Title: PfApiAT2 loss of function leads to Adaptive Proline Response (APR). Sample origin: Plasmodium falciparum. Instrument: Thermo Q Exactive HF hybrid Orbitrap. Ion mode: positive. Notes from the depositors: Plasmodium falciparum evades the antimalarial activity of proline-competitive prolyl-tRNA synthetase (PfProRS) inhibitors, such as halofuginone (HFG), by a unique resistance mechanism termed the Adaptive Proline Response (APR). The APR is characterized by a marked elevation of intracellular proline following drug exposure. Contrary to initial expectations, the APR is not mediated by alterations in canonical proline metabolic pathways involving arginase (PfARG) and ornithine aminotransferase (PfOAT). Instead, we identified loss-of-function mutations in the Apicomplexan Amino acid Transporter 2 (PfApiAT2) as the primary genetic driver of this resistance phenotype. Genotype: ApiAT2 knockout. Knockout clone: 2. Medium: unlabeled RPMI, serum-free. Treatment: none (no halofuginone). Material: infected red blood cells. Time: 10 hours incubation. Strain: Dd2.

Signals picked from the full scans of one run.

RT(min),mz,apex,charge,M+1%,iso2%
0.38,214.089,6.1e7,1,12,4
0.38,158.027,8.9e6,1,6,4
0.38,141.000,2.7e6,1,6,3
0.38,186.221,8.9e6,1,13,1
0.38,102.128,2.7e6,-,-,-
0.49,74.096,7.4e6,-,-,-
0.58,74.096,5.3e6,-,-,-
0.64,74.096,4.5e6,-,-,-
0.85,124.087,5.3e6,-,-,-
0.94,74.096,2.4e6,-,-,-
1.18,355.063,2.5e6,-,-,-
1.19,124.087,5.7e6,-,-,-
1.45,124.087,5.6e6,-,-,-
1.45,250.987,2.4e6,1,2,-
1.53,124.087,4.4e6,-,-,-
1.63,367.335,5.7e6,1,29,-
1.63,688.586,3.5e6,1,46,17
1.63,605.550,2.3e6,1,42,9
1.63,638.571,2.1e7,1,41,-
1.63,663.453,1.9e7,1,44,12
1.63,339.289,1.7e7,1,23,-
1.63,660.555,1.1e7,1,47,-
1.63,640.586,9.1e6,1,42,10
1.63,662.571,6.5e6,1,46,-
1.63,341.304,5.9e6,1,22,3
1.63,658.540,4.8e6,1,44,-
1.63,686.570,4.6e6,1,44,-
1.63,603.534,3.3e6,1,44,-
1.64,636.555,1.5e7,1,42,-
1.64,612.555,1.0e7,1,40,9
1.64,634.539,9.2e6,-,-,-
1.64,337.273,3.0e6,-,-,-
1.64,577.518,2.9e6,1,43,8
1.64,643.527,2.9e6,1,43,-
1.64,617.512,2.4e6,-,-,-
1.64,611.543,2.3e6,-,-,-
1.65,313.273,7.3e6,1,20,2
1.65,610.539,5.4e6,-,-,-
1.65,635.543,3.9e6,-,-,-
1.65,632.524,3.3e6,1,43,-
1.67,637.304,1.7e7,1,34,8
1.67,654.331,1.4e7,1,37,8
1.69,463.331,3.3e6,1,34,6
1.71,504.323,8.9e7,1,32,6
1.71,487.297,4.0e7,1,31,5
1.71,532.355,8.2e6,1,31,6
1.71,391.284,3.5e6,1,24,-
1.71,509.278,3.4e6,1,32,6
1.71,421.284,3.0e6,1,34,6
1.72,383.330,8.7e6,1,29,4
1.72,530.442,3.7e6,1,33,6
1.72,429.372,2.4e6,1,33,6
1.74,149.023,2.5e6,1,9,-
1.75,163.075,2.2e6,1,8,-
1.77,528.426,4.3e6,1,35,-
1.78,447.383,7.2e6,1,32,6
1.78,502.410,6.8e6,1,32,6
1.78,229.143,3.5e6,1,11,-
1.78,467.373,3.1e6,1,31,-
1.78,507.365,2.6e6,1,33,-
1.79,636.555,5.0e6,-,-,-
1.79,339.289,1.4e7,1,21,2
1.79,313.273,8.7e6,1,20,2
1.79,341.304,5.5e6,1,22,3
1.79,385.346,3.9e6,1,29,4
1.79,577.518,3.0e6,-,-,-
1.81,369.351,1.3e8,1,29,4
1.82,638.571,1.0e7,1,43,-
1.82,612.555,1.0e7,1,38,8
1.82,640.587,6.0e6,1,43,9
1.82,250.987,4.3e6,-,-,-
1.82,610.539,3.2e6,1,44,-
1.82,223.988,2.7e6,-,-,-
1.82,617.511,2.6e6,1,36,-
1.82,603.534,2.4e6,-,-,-
1.82,643.527,2.4e6,1,37,-
1.82,637.559,2.3e6,-,-,-
1.83,417.336,3.8e6,1,28,-
1.83,462.202,3.2e6,1,25,-
1.83,449.148,2.5e6,1,18,-
1.85,277.128,2.5e6,1,14,-
1.85,648.628,1.1e7,1,45,12
1.85,630.617,7.1e6,1,48,11
1.87,628.602,5.1e6,1,47,-
1.87,646.612,7.3e6,1,50,-
1.87,267.172,4.6e6,1,15,-
1.90,401.341,7.3e6,1,29,5
1.90,641.260,3.8e6,1,39,9
1.90,611.249,2.5e6,1,37,-
1.92,538.519,3.8e6,-,-,-
1.92,520.508,3.4e6,1,42,8
1.93,366.372,8.2e6,1,24,2
1.93,340.356,3.4e6,1,27,-
1.95,361.326,2.8e6,1,11,-
1.95,338.341,3.8e8,1,24,3
1.95,321.315,3.3e6,1,24,-
1.96,675.674,2.8e7,1,51,13
1.96,360.323,1.2e7,-,-,-
1.96,387.192,3.0e6,1,20,-
1.97,226.180,1.4e7,1,13,-
1.97,408.308,2.3e6,1,23,-
1.97,228.195,1.6e7,1,13,1
1.97,244.190,1.0e7,1,14,-
1.97,198.185,3.7e6,-,-,-
1.97,208.169,2.9e6,1,13,-
1.97,209.153,2.6e6,1,16,-
1.99,310.310,1.3e7,1,21,2
2.01,376.318,2.6e6,1,24,3
2.01,354.336,2.1e7,1,23,3
2.03,352.320,1.6e7,1,24,-
2.04,158.154,9.2e6,1,10,-
2.04,355.063,2.8e7,1,20,4
2.05,336.326,1.2e7,1,23,-
2.05,255.112,3.8e6,-,-,-
2.05,326.305,2.3e6,1,25,-
2.05,291.216,2.2e6,1,16,-
2.06,256.227,5.3e6,1,15,-
2.06,315.133,4.1e6,1,19,-
2.06,228.195,1.0e8,1,14,1
2.06,211.169,9.0e6,1,14,2
2.06,193.159,8.1e6,1,14,-
2.07,214.180,1.8e7,1,13,-
2.07,226.180,1.7e7,1,14,5
2.07,244.190,8.8e6,1,13,-
2.07,301.118,5.1e6,1,16,-
2.07,175.148,4.2e6,1,13,-
2.07,242.211,4.2e6,1,15,-
2.07,328.320,4.1e6,1,19,-
2.07,216.195,3.2e6,1,13,-
2.07,163.133,2.2e6,1,9,14
2.16,202.216,3.5e6,1,13,-
2.17,186.221,8.0e7,1,13,1
2.17,334.310,7.7e7,1,24,3
2.36,504.323,4.1e6,1,34,5
2.37,124.087,5.8e6,-,-,-
2.43,228.196,4.3e7,1,14,1
2.43,211.169,3.6e6,1,13,-
2.43,193.159,3.4e6,1,14,-
2.44,214.180,9.3e6,1,13,-
2.45,226.180,8.7e6,1,13,-
2.45,244.190,4.8e6,1,13,-
2.49,250.987,3.7e6,-,-,-
2.58,124.087,4.9e6,-,-,-
2.64,216.195,2.3e6,1,16,-
2.81,187.225,4.4e6,-,-,-
2.81,355.063,3.9e6,1,19,4
2.81,127.050,3.0e6,-,-,-
2.91,670.182,1.3e7,-,-,-
2.91,614.180,5.7e6,1,36,-
2.91,653.157,3.6e6,-,-,-
2.95,669.179,3.2e7,-,-,-
2.95,652.152,9.9e6,-,-,-
2.95,616.175,8.4e7,1,41,9
2.95,671.176,1.1e7,1,37,-
3.03,654.150,3.2e6,-,-,-
3.14,124.087,4.4e6,-,-,-
3.22,124.087,5.5e6,-,-,-
3.34,113.035,4.2e6,1,4,2
3.37,651.144,2.7e6,-,-,-
3.54,632.170,3.2e6,1,41,9
3.54,114.092,2.6e6,-,-,-
3.60,187.225,7.9e6,-,-,-
3.61,80.049,5.8e6,1,6,-
3.65,80.049,9.9e6,-,-,-
3.66,124.087,2.8e6,-,-,-
3.66,130.159,2.2e6,-,-,-
3.67,80.049,1.3e7,-,-,-
3.70,80.049,1.6e7,-,-,-
3.70,158.027,3.7e6,-,-,-
3.71,80.049,1.5e7,1,6,-
3.72,678.175,3.7e6,1,44,-
3.72,124.087,3.4e6,-,-,-
3.73,158.027,3.7e6,-,-,-
3.74,124.087,3.9e6,-,-,-
3.75,80.049,1.2e7,-,-,-
3.76,80.049,1.3e7,-,-,-
3.76,123.056,2.4e6,-,-,-
3.77,158.027,3.4e6,-,-,-
3.78,80.049,1.2e7,-,-,-
3.78,123.056,3.7e6,-,-,-
3.78,124.039,2.5e6,-,-,-
3.81,80.049,8.6e6,-,-,-
3.81,158.027,3.3e6,-,-,-
3.82,123.056,4.0e6,-,-,-
3.83,80.049,7.7e6,-,-,-
3.85,123.056,4.4e6,1,7,-
3.87,108.081,2.4e6,-,-,-
3.87,123.056,4.2e6,-,-,-
3.94,124.087,4.6e6,-,-,-
3.95,664.197,6.1e6,1,43,-
3.98,108.081,2.5e6,-,-,-
4.01,108.081,2.9e6,-,-,-
4.09,108.081,3.1e6,-,-,-
4.14,108.081,3.2e6,-,-,-
4.20,158.027,4.4e6,-,-,-
4.23,650.181,3.2e6,1,39,-
4.24,108.081,3.6e6,-,-,-
4.26,616.175,7.7e6,-,-,-
4.26,108.081,3.5e6,-,-,-
4.26,669.179,2.4e6,1,42,-
4.28,617.178,3.3e6,-,-,-
4.31,195.123,3.8e6,-,-,-
4.33,108.081,4.2e6,-,-,-
4.38,108.081,4.1e6,-,-,-
4.44,108.081,4.7e6,-,-,-
4.48,158.027,6.3e6,-,-,-
4.54,186.213,2.4e6,-,-,-
4.54,186.214,2.4e6,-,-,-
4.60,186.213,3.0e6,-,-,-
4.60,124.087,2.4e6,-,-,-
4.65,186.214,3.0e6,-,-,-
4.67,334.310,3.7e8,1,24,3
4.70,186.214,2.7e6,-,-,-
4.73,202.216,1.9e7,1,10,-
4.73,188.228,5.4e6,-,-,-
4.74,407.412,2.4e6,1,28,37
4.74,187.218,2.3e6,1,17,-
4.76,186.221,7.0e8,1,13,-
4.76,108.081,5.6e6,-,-,-
4.79,284.331,1.5e8,1,20,2
4.79,130.159,5.3e7,1,5,-
4.79,288.289,2.1e7,1,17,-
4.79,316.320,4.4e6,1,19,3
4.82,177.050,1.7e7,1,5,-
4.82,159.040,4.7e6,1,6,-
4.83,134.045,2.8e7,1,4,1
4.83,258.279,1.0e7,-,-,-
4.83,131.162,4.1e6,-,-,-
4.83,88.039,3.5e6,-,-,-
4.83,116.034,3.0e6,1,5,-
4.83,164.056,3.1e6,1,7,-
4.85,131.162,2.6e6,-,-,-
4.85,88.039,2.4e6,-,-,-
4.86,168.065,1.0e7,1,8,1
4.86,138.049,2.7e6,-,-,-
4.86,150.055,1.0e7,1,8,-
4.90,138.042,2.8e6,-,-,-
4.94,137.046,2.1e8,1,6,-
4.94,138.042,3.2e6,1,6,-
4.94,108.081,8.7e6,-,-,-
4.95,334.310,9.4e6,1,24,2
4.95,284.331,3.2e6,1,17,-
4.96,138.042,2.7e6,-,-,-
5.00,627.533,5.1e6,1,46,-
5.01,603.534,3.4e7,1,41,-
5.01,577.518,3.1e7,1,42,9
5.01,605.550,1.6e7,1,41,9
5.01,601.518,1.5e7,1,42,-
5.01,575.503,1.1e7,1,41,-
5.01,599.503,6.7e6,1,42,-
5.01,625.518,5.5e6,1,44,-
5.01,792.573,3.5e6,1,49,-
5.01,573.487,3.0e6,1,37,-
5.01,766.557,2.3e6,1,45,14
5.01,775.546,2.2e6,1,46,-
5.03,669.179,4.1e6,1,38,36
5.03,186.221,1.2e7,1,12,-
5.03,334.310,1.1e7,1,23,-
5.03,284.331,2.3e6,1,18,-
5.05,616.175,2.4e7,1,40,9
5.05,74.096,2.5e6,1,5,-
5.06,697.210,4.1e6,1,43,36
5.06,711.200,2.5e6,1,42,39
5.07,158.027,4.9e6,-,-,-
5.08,124.087,2.6e6,-,-,-
5.10,137.046,1.2e7,-,-,-
5.11,124.087,2.7e6,-,-,-
5.17,124.087,2.6e6,-,-,-
5.23,182.985,2.2e6,1,5,11
5.24,124.087,2.9e6,-,-,-
5.27,158.027,5.3e6,-,-,-
5.33,158.027,5.2e6,-,-,-
5.37,495.308,5.1e6,1,26,-
5.37,513.318,4.3e6,1,28,5
5.37,341.304,2.6e6,1,24,3
5.38,477.297,2.6e6,1,25,5
5.44,776.556,3.4e6,1,51,-
5.47,752.556,1.6e7,1,48,12
5.47,780.587,4.7e6,1,47,14
5.47,778.572,4.2e6,1,50,-
5.47,750.541,6.4e6,1,47,-
5.50,724.526,6.6e6,1,47,-
5.50,137.045,3.7e6,-,-,-
5.50,792.552,3.1e6,1,51,-
5.52,768.551,1.6e7,1,46,-
5.52,766.536,1.2e7,1,46,-
5.52,794.567,5.9e6,1,49,25
5.53,764.520,4.2e6,1,48,-
5.54,152.056,4.7e7,1,5,-
5.54,137.045,7.6e6,1,5,-
5.55,740.521,1.5e7,1,44,-
5.55,770.563,2.6e6,1,47,15
5.56,738.505,6.9e6,1,45,-
5.58,744.552,1.7e7,1,44,-
5.58,742.536,1.1e7,1,43,-
5.58,746.567,1.1e7,1,42,11
5.59,334.310,1.0e8,1,24,3
5.61,718.536,3.3e7,1,43,11
5.61,716.521,1.7e7,-,-,-
5.63,717.524,7.3e6,-,-,-
5.63,714.505,7.9e6,1,42,-
5.65,690.505,6.5e6,1,39,9
5.65,332.330,6.2e6,1,25,-
5.68,202.216,5.3e6,1,13,1
5.70,124.087,2.4e6,-,-,-
5.71,304.299,5.5e6,-,-,-
5.72,788.541,4.8e6,1,50,-
5.74,186.221,3.1e8,1,13,1
5.74,334.310,2.5e8,1,23,3
5.74,616.175,2.2e7,1,41,-
5.74,407.412,2.5e6,1,30,35
5.76,301.292,3.3e6,-,-,-
5.77,300.289,1.7e7,-,-,-
5.77,368.424,3.0e6,1,33,-
5.81,358.367,1.2e7,1,25,3
5.84,284.331,7.0e7,1,21,2
5.84,288.289,1.1e7,1,18,-
5.84,242.284,4.8e6,-,-,-
5.84,124.087,3.1e6,-,-,-
5.84,330.336,2.8e6,1,21,-
5.84,316.320,2.6e6,-,-,-
5.88,202.216,7.8e6,1,12,1
5.89,302.305,3.9e6,1,18,2
5.89,158.027,5.6e6,-,-,-
5.90,141.958,3.9e6,-,-,-
5.90,182.985,3.7e6,1,4,15
5.90,131.162,2.3e6,-,-,-
5.92,186.221,3.2e8,1,13,1
5.92,214.253,2.7e7,1,14,1
5.93,407.412,4.5e6,1,29,27
5.95,130.159,3.1e7,1,9,-
5.96,230.247,6.7e6,1,14,-
5.99,284.331,8.8e7,1,20,2
5.99,112.051,7.1e6,1,4,-
5.99,258.279,7.0e6,1,17,-
5.99,266.074,3.4e6,1,8,-
5.99,244.092,3.3e6,-,-,-
6.01,182.985,2.7e6,1,5,13
6.01,141.958,2.4e6,-,-,-
6.02,288.289,7.8e6,1,18,2
6.05,130.159,1.3e8,1,8,-
6.08,130.161,2.2e6,-,-,-
6.09,228.268,3.1e7,1,16,1
6.11,158.027,5.3e6,-,-,-
6.12,112.051,5.0e6,1,6,-
6.12,258.279,4.3e6,1,18,2
6.12,287.146,2.2e6,-,-,-
6.15,144.982,1.5e7,-,-,-
6.15,146.980,6.8e6,1,4,-
6.17,74.096,2.9e6,-,-,-
6.18,131.162,2.6e6,-,-,-
6.22,147.076,2.9e6,-,-,-
6.29,182.985,2.6e6,1,4,18
6.29,137.046,2.4e6,-,-,-
6.30,74.096,2.3e6,-,-,-
6.40,158.027,5.2e6,-,-,-
6.43,182.985,2.9e6,1,6,-
6.44,141.958,2.2e6,1,3,-
6.47,124.087,6.2e6,-,-,-
6.49,74.096,2.7e6,-,-,-
6.50,124.087,6.3e6,1,7,-
6.53,101.071,2.2e6,-,-,-
6.56,158.027,4.7e6,-,-,-
6.57,794.604,2.9e6,1,47,-
6.59,766.572,4.9e6,1,45,-
6.62,130.159,2.4e6,-,-,-
6.64,782.567,3.2e7,1,48,-
6.64,780.552,8.3e6,1,49,-
6.65,744.588,4.1e6,1,45,-
6.65,768.587,2.6e6,1,50,-
6.65,87.622,6.9e6,-,-,-
6.65,87.399,3.2e6,-,-,-
6.65,429.376,2.7e6,1,12,-
6.65,87.621,2.3e6,-,-,-
6.67,428.372,8.3e6,-,-,-
6.67,788.613,1.4e8,1,47,12
6.67,786.598,7.9e7,1,47,-
6.67,87.399,3.9e6,-,-,-
6.67,87.734,3.3e6,-,-,-
6.68,87.623,6.2e6,-,-,-
6.68,784.583,2.5e7,1,48,-
6.70,774.598,1.6e7,1,47,12
6.70,426.357,4.4e6,1,28,-
6.70,772.583,4.3e6,1,45,-
6.72,760.582,2.9e8,1,46,-
6.72,84.619,6.5e6,-,-,-
6.73,762.590,3.7e7,1,22,5
6.73,84.508,1.5e7,-,-,-
6.73,84.284,3.1e6,-,-,-
6.73,184.073,2.6e6,-,-,-
6.74,758.567,6.5e7,1,46,-
6.74,84.507,4.7e6,-,-,-
6.74,756.551,9.7e6,-,-,-
6.75,746.568,1.5e7,1,47,-
6.75,757.554,4.9e6,-,-,-
6.76,732.552,4.5e7,1,46,-
6.76,748.582,5.9e6,1,43,11
6.76,744.552,2.3e6,1,49,-
6.76,81.617,4.2e6,-,-,-
6.78,730.537,5.4e6,1,46,-
